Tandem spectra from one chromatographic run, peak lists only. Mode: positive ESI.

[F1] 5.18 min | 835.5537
# Tall
429.2620
# Medium
430.2652, 447.2721
# Short
448.2761, 431.2675, 427.2481, 353.2494, 426.2531, 629.8884, 629.3872

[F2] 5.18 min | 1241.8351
# Tall
835.5338, 836.5370
# Medium
429.2639, 837.5409
# Short
430.2665, 447.2718, 838.5369, 833.0280, 424.3099, 629.8956, 629.3845

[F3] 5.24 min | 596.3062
# Tall
511.1955, 594.2795, 493.1909, 413.2377
# Medium
529.2245, 431.2499, 578.2820, 553.2427, 494.1896, 395.2236, 418.7716, 357.2723, 496.2181

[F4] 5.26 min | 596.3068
# Tall
594.3396
# Medium
529.2093, 578.2742, 413.2570, 511.2045, 513.2028, 576.3284, 530.2186, 136.9225, 594.2795, 551.2094, 512.2083
# Short
573.2797, 327.1256

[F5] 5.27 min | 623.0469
# Tall
540.0068
# Medium
477.9893, 558.0167, 475.9924, 393.9713, 455.9881, 415.9715, 541.0106
# Short
413.9776, 331.9550, 559.0189

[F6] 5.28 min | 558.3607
# Tall
504.3160
# Medium
379.2965, 505.3123, 241.1947, 213.1637, 142.9395, 269.1891, 199.1473, 522.3232, 250.1118
# Short
95.0864, 126.0276, 171.1114, 255.2166, 506.3213, 160.1195, 173.1343, 253.1937

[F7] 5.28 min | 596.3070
# Tall
594.3428
# Medium
578.2847, 180.1029, 529.2021, 413.2702, 303.1671, 147.1186, 580.2882, 431.2553, 166.0877, 413.2360, 175.1490, 206.9335, 142.9404, 343.1608, 533.1774, 594.2742, 431.2896

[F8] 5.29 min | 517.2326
# Tall
413.2624, 142.9381
# Medium
498.3264, 183.1120, 446.2902, 461.3166, 499.3237, 279.2374

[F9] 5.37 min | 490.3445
# Tall
121.0636, 427.3201, 311.2051, 145.1021, 255.1637, 370.2803, 190.1298, 162.9174, 276.1777, 157.0991, 112.0771, 366.8509, 121.0945

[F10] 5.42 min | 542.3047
# Tall
162.1140
# Medium
200.9532, 483.2178, 503.2697, 163.1172
# Short
500.2917, 501.2684, 381.1864, 433.3744

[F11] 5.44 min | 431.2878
# Tall
429.2576, 355.2641, 411.2219
# Medium
356.2664, 393.2105, 412.2255, 199.1484, 227.1794, 213.1661, 357.2703, 254.2042, 394.2160
# Short
145.1019, 119.0858, 159.1182, 255.2099, 185.1344, 105.0714

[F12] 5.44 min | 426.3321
# Tall
355.2642
# Medium
411.2216, 356.2669, 393.2118, 213.1647, 245.1546
# Short
145.1021, 412.2232, 159.1183, 199.1499, 227.1807, 147.1183, 254.2043, 337.2548, 133.1015, 247.1699, 119.0868, 185.1333

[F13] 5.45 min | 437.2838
# Tall
355.2654
# Medium
409.1808, 356.2654, 427.1972, 434.2864
# Short
435.2892, 267.2083, 204.1739, 407.1717, 241.1940, 159.1185, 339.2668, 185.1388, 355.2185, 227.1772, 428.1895, 273.1846, 145.1003

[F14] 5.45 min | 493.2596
# Tall
465.2529, 447.2424
# Medium
429.2325, 448.2435, 466.2555, 483.2654, 431.2756, 411.2198, 490.3279
# Short
417.2421, 432.2820, 484.2746, 491.3349, 445.2319, 120.0693, 430.2358, 355.2679, 356.2732

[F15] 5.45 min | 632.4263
# Tall
355.2640
# Medium
373.2747, 356.2675, 374.2789
# Short
465.2527, 437.2741, 428.2686, 447.2445, 419.2627, 431.2763, 623.4094, 410.2588, 428.7713, 337.2539, 623.9072, 437.7733, 357.2701, 466.2549

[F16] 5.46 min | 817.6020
# Tall
355.2643, 373.2749
# Medium
356.2676, 374.2782
# Short
337.2539, 357.2705, 391.2851, 375.2808, 371.2596

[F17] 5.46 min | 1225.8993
# Tall
817.5831, 818.5863
# Medium
373.2749, 819.5896, 799.5732
# Short
374.2783, 355.2643, 800.5761, 391.2856, 781.5617, 820.5928

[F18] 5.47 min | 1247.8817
# Tall
839.5648, 840.5687
# Medium
431.2776, 841.5713
# Short
818.5861, 817.5830, 632.4136, 432.2807, 855.5286, 632.9134, 837.5551, 373.2755, 819.5897, 837.0574, 426.3224, 842.5704, 856.5311, 835.6137

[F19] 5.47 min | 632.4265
# Tall
355.2642
# Medium
373.2747, 356.2683, 374.2783
# Short
465.2526, 428.2688, 437.2742, 447.2419, 410.2595, 431.2771, 419.2620, 428.7689, 437.7788, 357.2722, 623.4080, 623.9097, 466.2553, 427.2597

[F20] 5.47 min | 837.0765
# Tall
431.2779
# Medium
432.2811, 426.3222, 632.4127, 373.2749, 632.9137, 817.5829
# Short
429.2620, 818.5859, 449.2877, 633.4150, 355.2646, 427.3258, 374.2784, 430.2640, 433.2849, 391.2850, 623.4063

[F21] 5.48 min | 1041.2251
# Tall
632.4128, 632.9144, 837.0576, 836.5547
# Medium
817.5823, 855.5306, 633.4159, 837.5595, 818.5864, 856.5338, 838.0590, 633.9156
# Short
373.2752, 819.5905, 853.5156, 857.5360, 631.4011, 631.9099

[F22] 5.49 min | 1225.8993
# Tall
817.5826, 818.5860
# Medium
373.2750, 819.5886, 799.5724
# Short
355.2642, 374.2784, 800.5761, 391.2846, 820.5913, 781.5610, 356.2683

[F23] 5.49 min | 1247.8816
# Tall
839.5645, 840.5677
# Medium
431.2779, 841.5713
# Short
818.5869, 817.5825, 432.2814, 855.5268, 632.4120, 632.9146, 842.5723, 373.2751, 837.5523, 426.3231, 819.5886, 837.0578, 835.6124, 836.5539

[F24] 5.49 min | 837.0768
# Tall
431.2776
# Medium
432.2813, 426.3224, 373.2750, 632.4124, 632.9131
# Short
429.2617, 817.5817, 449.2884, 355.2644, 818.5859, 427.3255, 633.4150, 374.2787, 433.2849, 623.4076, 391.2860

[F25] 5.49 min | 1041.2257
# Tall
632.4119, 632.9138, 837.0582, 855.5274, 836.5546, 817.5811
# Medium
633.4174, 837.5593, 856.5320, 818.5835, 838.0602, 633.9152, 373.2761
# Short
857.5308, 819.5901, 799.5699, 631.4058, 853.5109

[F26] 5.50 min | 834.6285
# Tall
431.2775
# Medium
373.2744, 355.2646, 426.3219
# Short
432.2808, 429.2616, 374.2781, 356.2683, 449.2879, 632.4120, 391.2852, 427.3239, 632.9127, 817.5798

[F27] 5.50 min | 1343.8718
# Tall
839.5651, 840.5680
# Medium
841.5718
# Short
431.2781, 842.5729

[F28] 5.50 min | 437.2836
# Tall
355.2637
# Medium
356.2686, 409.1860, 427.1953, 435.2529, 434.2874, 145.1044, 435.2909, 410.1968
# Short
408.1779, 357.2610, 337.2543, 331.1633, 161.1341, 373.2798, 163.1481, 147.1155, 199.1493

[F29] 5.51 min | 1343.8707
# Tall
839.5640, 840.5671
# Medium
841.5704
# Short
842.5710, 431.2792

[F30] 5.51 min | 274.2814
# Tall
256.2661, 88.0764
# Medium
143.0860, 102.0927, 131.0885, 70.0655, 105.0717, 119.0844, 129.0684, 171.1185, 81.0719, 106.0852, 211.1523, 266.1167, 133.1029, 167.0358, 95.0877, 173.1347

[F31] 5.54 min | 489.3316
# Tall
447.2420, 465.2488, 487.3024
# Medium
487.3567, 393.2049, 453.2566, 431.2777, 483.2561, 214.1662, 433.2369, 429.2746, 448.2459, 412.2262

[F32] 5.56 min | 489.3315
# Tall
465.2503
# Medium
447.2493, 487.3113, 471.2859, 448.2573, 453.2565, 483.2660

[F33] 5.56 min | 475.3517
# Tall
472.2981
# Medium
429.2313, 473.3049, 416.2090, 433.2821, 447.2411, 229.1925, 133.0531

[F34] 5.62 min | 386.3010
# Tall
95.0861, 109.1020
# Medium
81.0713, 83.0861, 183.1753, 144.1046, 123.1188, 96.0894, 85.0282
# Short
67.0542, 93.0694, 166.1681, 110.1034, 69.0715, 84.9608, 103.0077, 98.1059, 163.1494

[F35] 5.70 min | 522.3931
# Tall
337.2525, 468.3484, 319.2433
# Medium
132.1031, 469.3508, 214.1424, 86.0960, 227.1796, 338.2576, 209.1340, 213.1663, 227.1424, 470.3567, 355.2678, 228.1550, 320.2438, 229.1587
# Short
454.3365

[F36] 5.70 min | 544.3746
# Tall
413.2663, 526.3517, 505.2989
# Medium
261.9637, 470.1464, 443.2841, 523.2971, 511.3009, 230.0024, 433.4224, 528.2941

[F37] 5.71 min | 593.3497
# Tall
180.1033, 303.1706
# Medium
304.1727, 468.2513
# Short
181.1055, 343.1671, 344.1740, 124.0772, 345.1756, 469.2552, 205.1000, 555.2681

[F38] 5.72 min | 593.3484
# Tall
180.1027, 303.1711
# Medium
304.1745, 343.1656, 181.1067, 468.2495
# Short
344.1721, 124.0771, 337.2559, 188.0703, 541.3419, 469.2559, 205.0988

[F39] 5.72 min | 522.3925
# Tall
468.3480, 132.1026, 337.2526
# Medium
319.2459, 469.3465, 338.2582, 214.1459, 86.0980, 227.1425, 133.1053, 223.1490, 199.1469, 209.1314, 213.1665, 237.1625, 320.2448, 241.1917, 281.1960

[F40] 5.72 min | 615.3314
# Tall
313.1531
# Medium
325.1518, 202.0841, 314.1566, 326.1576
# Short
490.2322, 281.1562, 203.0865, 146.0567, 190.0838, 413.2708, 573.2756, 556.2924, 580.3370, 569.3010, 447.2360, 90.9779, 515.4835

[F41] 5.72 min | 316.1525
# Tall
180.1029
# Medium
240.0546, 181.1069, 258.0685, 204.0351, 222.0447, 130.0674
# Short
124.0769, 141.0732, 224.1333, 166.0866, 243.0743, 217.0354

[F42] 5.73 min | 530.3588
# Tall
512.3417, 528.3256
# Medium
297.1346, 76.0410

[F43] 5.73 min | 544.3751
# Tall
162.1137
# Medium
526.3550, 413.2635, 505.2826, 506.2856, 137.0969, 444.9066, 486.2352, 503.3321, 485.2386, 122.0949, 480.1007, 527.3462, 347.1271

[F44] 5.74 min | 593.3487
# Tall
180.1030, 303.1711
# Medium
304.1746, 188.0715, 181.1065, 343.1650
# Short
337.2519, 468.2522, 344.1713, 205.0978, 124.0761, 541.3430, 469.2541, 319.2435, 227.1438, 159.0914

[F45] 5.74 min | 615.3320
# Tall
313.1544, 325.1529
# Medium
202.0834, 314.1544
# Short
490.2323, 326.1549, 413.2663, 227.0805, 180.1017, 491.2301, 613.2295, 203.0924, 281.1623, 367.1594, 312.1346, 329.1170, 229.1615, 181.0986

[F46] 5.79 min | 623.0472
# Tall
540.0061
# Medium
477.9902, 558.0168, 475.9962, 393.9702, 455.9884, 541.0089, 415.9733
# Short
413.9800, 331.9556, 457.9849, 351.9626, 289.9439, 353.9524, 559.0150

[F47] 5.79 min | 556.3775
# Tall
337.2538, 166.0872, 502.3298
# Medium
120.0812, 319.2427, 338.2575, 503.3376, 209.1342, 248.1281, 213.1644, 167.0909, 320.2433
# Short
227.1413, 227.1776, 147.1186, 241.1957, 520.3480, 295.2073

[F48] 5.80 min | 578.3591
# Tall
413.2657
# Medium
560.3351, 395.2281, 414.2541, 396.2287, 188.0709, 142.9418, 557.2090, 576.3240, 430.2958, 415.2715, 431.2718, 432.2495, 539.2029, 235.0934
# Short
154.9300, 161.1331

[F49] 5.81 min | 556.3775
# Tall
166.0868, 337.2542, 120.0817, 502.3320
# Medium
319.2432, 248.1300, 338.2553, 503.3338, 209.1323, 227.1457, 213.1653, 227.1808, 199.1501, 121.0857, 225.1680, 167.0910
# Short
320.2464, 229.1612

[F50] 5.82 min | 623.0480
# Tall
540.0067
# Medium
477.9907, 558.0182, 475.9918, 393.9718, 455.9876, 415.9747, 541.0089, 413.9776, 331.9520
# Short
457.9846, 351.9602

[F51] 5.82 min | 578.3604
# Tall
413.2647
# Medium
560.3395, 431.2777, 561.3347, 414.2386, 576.3344, 188.0666, 539.2100, 136.9190, 395.2254, 412.1391
# Short
396.2224, 542.5037, 412.2766, 542.3259

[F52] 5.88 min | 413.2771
# Tall
411.2231, 355.2629
# Medium
356.2684, 338.2551, 159.1173, 393.2151, 135.1167, 357.2741, 213.1639, 161.1327, 95.0859, 337.2531, 105.0705, 149.1338, 147.1171, 177.1287, 191.1436, 247.1663

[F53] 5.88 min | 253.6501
# Tall
224.1272
# Medium
215.1202, 196.1138, 206.1168, 178.1019, 187.1091, 233.1311, 197.1096, 109.1015, 159.1165, 121.1022, 93.0716, 161.1333
# Short
107.0841, 169.0968, 216.1252, 201.1651, 133.1017

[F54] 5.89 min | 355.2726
# Tall
119.0865, 121.1015, 147.1178, 161.1324, 105.0705, 95.0867, 135.1177, 159.1171, 133.1017, 107.0868
# Medium
93.0709, 131.0862, 199.1487, 215.1808, 145.1019, 175.1480, 173.1319, 149.1328

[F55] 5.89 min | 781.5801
# Tall
355.2640, 373.2749
# Medium
391.2842, 374.2776, 356.2673, 337.2525, 392.2915, 357.2792
# Short
338.2577, 375.2798, 393.2933

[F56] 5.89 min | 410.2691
# Tall
355.2649
# Medium
337.2538, 373.2746, 356.2690, 357.2780, 338.2547
# Short
161.1328, 319.2443, 374.2783, 159.1175, 358.2804, 175.1504, 245.1550, 309.2529, 191.1439, 241.1947, 173.1341, 207.1403

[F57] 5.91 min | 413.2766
# Tall
411.2227
# Medium
355.2651, 161.1319, 356.2675, 119.0866, 319.2407, 173.1329, 149.1348, 187.1505, 337.2556, 338.2540, 247.1680, 93.0707, 241.1575, 133.1003, 79.0543, 143.0859, 320.2412

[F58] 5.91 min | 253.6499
# Tall
224.1252, 215.1204
# Medium
187.1068, 178.1003, 161.1344, 233.1287, 206.1167, 121.1028, 196.1107, 205.1204, 147.1178, 188.1062
# Short
197.1122, 95.0852, 133.1051, 210.1277, 93.0724, 79.0546

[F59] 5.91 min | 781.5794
# Tall
373.2740, 355.2648
# Medium
391.2844, 374.2780, 356.2669, 337.2531, 392.2874
# Short
357.2796, 375.2801, 338.2585, 319.2435, 358.2799

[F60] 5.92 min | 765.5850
# Tall
357.2796, 373.2747, 355.2640
# Medium
391.2854, 358.2834, 356.2679, 374.2775, 337.2548, 392.2887
# Short
359.2844, 319.2379, 275.2020, 338.2538, 207.1376, 375.2797, 215.1831, 376.2931, 201.1651

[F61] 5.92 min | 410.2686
# Tall
355.2654, 337.2547
# Medium
373.2748, 356.2676, 357.2787, 213.1684, 374.2765
# Short
159.1156, 319.2466, 358.2838, 207.1376, 173.1316, 338.2522, 151.1130, 175.1496, 247.1710, 274.1852, 95.0867

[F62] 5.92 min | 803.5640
# Tall
413.2668
# Medium
414.2707, 415.2803
# Short
357.2812, 431.2758, 373.2750, 391.2846, 355.2628

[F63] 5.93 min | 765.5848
# Tall
357.2795, 373.2746, 355.2644
# Medium
358.2824, 391.2846, 356.2710, 337.2554, 392.2907, 374.2759
# Short
375.2838, 247.1690, 221.1561, 339.2655, 243.2129, 275.1975, 338.2634, 554.7578, 321.2534

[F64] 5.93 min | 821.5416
# Tall
447.2424
# Medium
465.2534, 429.2330, 448.2491, 466.2562, 430.2365, 467.2689
# Short
449.2530, 431.2424, 819.5114, 450.2714, 590.8578, 805.5251, 357.2831, 432.2826, 468.2814

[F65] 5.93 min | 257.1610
# Tall
224.1247
# Medium
215.1211, 206.1165, 119.0872, 161.1319, 187.1070, 81.0709, 196.1113, 197.1069, 93.0721, 144.0639, 95.0862, 233.1282, 216.1275, 159.1202, 147.1170, 105.0678, 188.0992

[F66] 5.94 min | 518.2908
# Tall
447.2429, 431.2490, 449.2596, 467.2663
# Medium
429.2342, 413.2388, 448.2431, 465.2516, 432.2528, 395.2281, 477.2536
# Short
414.2397, 466.2620, 468.2732, 430.2310, 450.2663, 473.2973, 475.2242

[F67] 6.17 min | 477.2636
# Tall
449.2585, 431.2475
# Medium
413.2377, 450.2629, 432.2516, 395.2257, 467.2686
# Short
414.2376, 396.2311, 451.2612, 468.2717

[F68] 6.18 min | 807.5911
# Tall
415.2827
# Medium
357.2796, 416.2867, 433.2932
# Short
358.2833, 434.2969, 449.2597, 805.5286, 417.2900, 787.5157, 431.2476

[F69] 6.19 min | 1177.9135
# Tall
357.2800
# Medium
375.2898, 358.2827, 785.5925, 786.5966
# Short
376.2930, 393.3009, 749.5715, 359.2864, 787.6008, 750.5751

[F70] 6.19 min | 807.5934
# Tall
415.2830
# Medium
357.2797, 416.2862, 433.2929
# Short
358.2844, 449.2579, 434.2964, 805.5286, 417.2896, 787.5154, 431.2480

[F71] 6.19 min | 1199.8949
# Tall
415.2828
# Medium
807.5743, 416.2862, 433.2931, 808.5779
# Short
357.2788, 611.4288, 809.5804, 611.9299, 434.2963, 417.2892, 358.2848, 612.4329, 805.0698

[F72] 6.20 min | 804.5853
# Tall
415.2828
# Medium
357.2804, 433.2929, 416.2854, 358.2831
# Short
787.5211, 434.2958, 788.5197, 375.2888

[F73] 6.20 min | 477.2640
# Tall
449.2587, 431.2481
# Medium
450.2603, 432.2495, 413.2380, 467.2681, 395.2272
# Short
414.2416, 468.2743, 451.2658, 396.2281, 433.2517, 357.2799

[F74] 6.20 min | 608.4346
# Tall
357.2797
# Medium
449.2591, 358.2824, 431.2473
# Short
415.2814, 450.2606, 467.2695, 359.2874, 432.2503, 275.1991, 339.2686

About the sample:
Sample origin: Homo sapiens
Instrument: maXis
Preparation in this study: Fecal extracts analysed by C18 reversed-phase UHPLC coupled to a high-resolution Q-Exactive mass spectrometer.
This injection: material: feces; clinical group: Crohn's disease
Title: IBD Severity Part 2 Human Samples
